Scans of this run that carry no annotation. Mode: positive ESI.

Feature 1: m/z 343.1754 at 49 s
Peak m/z	rel. int.
163.0750	100
105.0334	35
106.0360	12
164.0781	7
129.0981	5
341.1915	5
340.7252	5
155.0783	5
185.1694	5
283.0277	5
320.1722	5
184.0045	4
205.0994	4
213.1240	4
220.0206	4
302.0082	4
309.2030	4
331.1046	4

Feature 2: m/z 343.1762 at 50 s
Peak m/z	rel. int.
163.0760	100
105.0342	44
164.0789	16
247.1277	5
106.0375	5
112.9933	4
103.0557	4
162.9863	3
185.0174	3
303.0767	3
157.1029	3
199.0622	3
243.0778	3
257.1579	3
324.1695	3
325.0508	3

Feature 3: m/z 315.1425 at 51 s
Peak m/z	rel. int.
149.0588	100
105.0335	35
150.0624	17
105.0710	6
151.0650	6
313.1493	6
100.8872	5
145.0278	5
289.1993	5
211.1039	4
219.1044	4
104.9659	4
169.0450	4
207.0576	4
295.0752	4
172.1301	4
186.0900	4
234.1648	4

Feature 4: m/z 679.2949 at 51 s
Peak m/z	rel. int.
365.1356	100
337.1014	69
366.1367	25
338.1047	16
164.0796	11
358.0621	9
679.3016	8
258.0068	8
584.1158	7
663.3350	7
263.1131	7
511.7886	7
334.0273	7
555.3057	7
157.0979	7
234.0918	7
373.0435	7
413.0575	7

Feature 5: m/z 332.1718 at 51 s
Peak m/z	rel. int.
149.0596	100
105.0330	24
150.0621	10
159.0918	4
285.1693	4
151.0050	3
270.9401	3
285.1089	3
105.0698	3
158.0914	3
183.1485	3
220.2184	3

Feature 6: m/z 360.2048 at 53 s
Peak m/z	rel. int.
163.0747	100
105.0336	50
164.0786	20
106.0367	11
199.1781	8
358.1974	8
230.0766	7
230.1114	5
259.0650	4
357.9417	4
261.1429	4
190.1533	4
203.0742	4
220.0531	4
105.0718	4
225.1228	4
284.1294	4
306.1479	4

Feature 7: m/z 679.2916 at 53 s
Peak m/z	rel. int.
365.1351	100
337.1042	66
338.1057	29
366.1398	20
339.1047	12
579.6072	8
527.0688	7
676.6181	7
275.1225	7
236.0795	7
278.1617	7
225.0482	6
322.0072	6
496.1261	6
675.3412	6
126.9698	6
176.0521	6
486.1280	6

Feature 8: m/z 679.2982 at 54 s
Peak m/z	rel. int.
365.1361	100
337.1035	75
366.1338	47
338.1090	21
339.1107	12
368.1439	12
563.1578	10
479.5698	9
336.1565	8
304.9869	8
317.1446	8
529.7333	8
247.0776	7
341.1915	7
367.1433	7
530.2140	7
598.1445	7
675.3256	7

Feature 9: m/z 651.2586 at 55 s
Peak m/z	rel. int.
337.1035	100
338.1050	34
339.0986	17
635.7087	7
648.8221	7
292.9341	7
558.4164	7
541.1668	6
286.9820	6
197.0167	6
207.1234	6
432.1573	6
482.5179	6
545.1428	6
337.1519	6
562.0779	6
275.0268	5
391.1581	5

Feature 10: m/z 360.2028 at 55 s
Peak m/z	rel. int.
163.0755	100
105.0333	26
164.0762	24
288.1993	5
352.6721	5
106.0381	4
358.1900	4
225.0721	4
167.0216	4
233.1527	4
317.0845	4
342.8721	4
343.0857	4
200.0621	3
245.1312	3
335.0711	3
107.0458	3
261.0305	3

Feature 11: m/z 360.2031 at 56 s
Peak m/z	rel. int.
163.0760	100
105.0339	44
164.0790	14
165.0839	9
358.2000	4
246.1512	4
341.2100	4
358.2503	4
142.9521	4
158.0903	4
340.1237	4
185.1701	4
261.0305	4
157.0855	3
166.0722	3
185.0553	3
228.1821	3
276.1360	3

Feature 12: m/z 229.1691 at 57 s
Peak m/z	rel. int.
149.0583	100
116.0703	60
105.0330	53
129.1004	30
130.0850	23
132.1021	23
208.9559	22
121.0013	21
166.1106	21
149.1246	20
183.1559	20
186.9616	20
116.1130	19
122.0776	19
153.0531	19
155.0708	19
178.9954	19
179.0699	19

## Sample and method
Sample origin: Homo sapiens
Acquired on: maXis
Study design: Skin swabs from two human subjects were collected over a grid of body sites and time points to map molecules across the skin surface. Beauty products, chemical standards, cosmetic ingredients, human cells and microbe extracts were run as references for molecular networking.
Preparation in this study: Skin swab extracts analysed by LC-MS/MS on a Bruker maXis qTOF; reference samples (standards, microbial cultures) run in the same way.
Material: skin swab
Data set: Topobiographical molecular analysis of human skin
